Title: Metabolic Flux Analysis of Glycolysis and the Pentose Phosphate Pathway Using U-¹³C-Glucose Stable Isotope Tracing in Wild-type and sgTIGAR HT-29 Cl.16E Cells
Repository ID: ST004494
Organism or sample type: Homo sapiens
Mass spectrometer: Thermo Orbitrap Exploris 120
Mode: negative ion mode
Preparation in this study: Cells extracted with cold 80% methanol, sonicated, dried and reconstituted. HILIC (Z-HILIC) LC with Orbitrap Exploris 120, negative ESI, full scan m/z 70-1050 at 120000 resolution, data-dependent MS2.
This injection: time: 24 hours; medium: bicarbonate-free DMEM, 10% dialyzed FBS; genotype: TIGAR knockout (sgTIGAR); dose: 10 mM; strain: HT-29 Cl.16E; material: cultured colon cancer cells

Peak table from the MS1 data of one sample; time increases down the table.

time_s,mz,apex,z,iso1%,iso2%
3,73.0295,3.1e5,1,6,-
4,112.0517,4.0e5,-,-,-
4,187.8610,3.8e5,-,-,-
4,160.8420,3.7e5,-,-,-
4,201.0255,2.8e5,-,-,-
4,232.9754,5.5e5,1,7,-
4,73.0295,3.1e5,1,7,-
4,141.8681,2.5e5,-,-,-
4,119.9470,4.5e5,-,-,-
4,162.8391,3.5e5,-,-,-
5,189.8580,2.0e5,-,-,-
6,143.9915,3.5e5,-,-,-
6,73.0295,3.0e5,-,-,-
7,201.0255,2.7e5,-,-,-
9,141.0170,1.9e6,-,-,-
9,73.0295,3.1e5,-,-,-
9,85.9996,2.4e5,-,-,-
10,85.9996,2.3e5,-,-,-
10,143.9915,3.3e5,-,-,-
11,101.0608,2.8e5,-,-,-
11,141.0170,1.9e6,-,-,-
11,112.0517,3.7e5,-,-,-
12,201.0255,2.6e5,-,-,-
12,73.0295,2.9e5,-,-,-
12,85.9996,2.1e5,-,-,-
13,168.9894,1.4e6,-,-,-
13,112.0517,3.9e5,-,-,-
13,141.0170,2.0e6,-,-,-
13,73.0295,3.0e5,-,-,-
14,143.9914,3.2e5,-,-,-
14,85.0043,2.8e5,-,-,-
15,119.9470,4.7e5,-,-,-
15,143.9915,3.5e5,-,-,-
16,119.9470,4.5e5,-,-,-
17,73.0295,2.9e5,-,-,-
20,915.5990,4.8e5,1,63,-
20,773.5878,3.0e5,-,-,-
20,407.2956,1.4e6,1,28,-
20,655.4216,9.1e5,1,46,-
20,425.3061,8.8e5,1,34,-
20,611.0630,6.6e5,-,-,-
20,243.8993,6.6e5,-,-,-
20,585.3289,5.9e5,1,48,-
20,564.3444,5.2e5,-,-,-
20,209.9490,3.7e5,-,-,-
20,293.1755,2.8e5,-,-,-
20,623.0648,1.3e6,1,40,102
20,242.1762,1.1e6,1,16,-
20,555.2858,8.9e5,1,28,-
20,165.0409,7.7e5,-,-,-
20,661.4390,7.3e5,1,55,-
20,149.0096,4.1e5,-,-,-
20,822.9327,3.8e5,-,-,-
20,659.1662,2.3e5,-,-,-
20,436.9519,2.1e5,-,-,-
20,402.9907,1.9e5,-,-,-
21,543.2965,1.6e6,1,40,-
21,239.0596,1.4e6,-,-,-
21,449.1354,1.2e6,1,32,-
21,437.2405,1.1e6,-,-,-
21,567.2857,1.1e6,1,31,-
21,628.0361,9.9e5,1,20,-
21,224.0279,7.7e5,-,-,-
21,862.4456,7.5e5,1,61,-
21,558.2600,7.5e5,1,42,-
21,91.0221,7.3e5,-,-,-
21,626.0396,6.2e5,1,36,-
21,550.2821,5.7e5,-,-,-
21,157.1234,5.2e5,-,-,-
21,297.0471,5.0e5,-,-,-
21,299.0265,3.9e5,-,-,-
21,656.9468,3.9e5,-,-,-
21,373.0451,3.6e5,-,-,-
21,534.2628,3.4e5,-,-,-
21,313.0785,3.2e5,-,-,-
21,718.4171,3.2e5,-,-,-
21,95.6157,3.1e5,-,-,-
21,395.2626,3.0e5,-,-,-
21,368.2353,2.3e5,-,-,-
21,158.9391,2.3e5,-,-,-
21,407.2474,2.1e5,-,-,-
21,570.2602,1.9e6,1,27,-
21,233.1547,1.6e6,-,-,-
21,116.9286,1.4e6,-,-,-
21,874.4450,1.4e6,1,65,17
21,375.2424,8.0e5,-,-,-
21,390.2399,5.2e5,-,-,-
21,375.1843,4.9e5,-,-,-
21,277.1660,4.6e5,-,-,-
21,225.0076,3.7e5,-,-,-
21,527.0881,3.6e5,-,-,-
21,468.9703,3.4e5,-,-,-
21,447.0642,3.2e5,-,-,-
21,518.9670,3.0e5,-,-,-
21,529.3169,3.0e5,-,-,-
21,470.2585,2.9e5,-,-,-
21,393.2776,2.7e5,-,-,-
21,291.1965,2.7e5,-,-,-
21,459.2306,2.4e5,-,-,-
21,462.2051,2.3e5,-,-,-
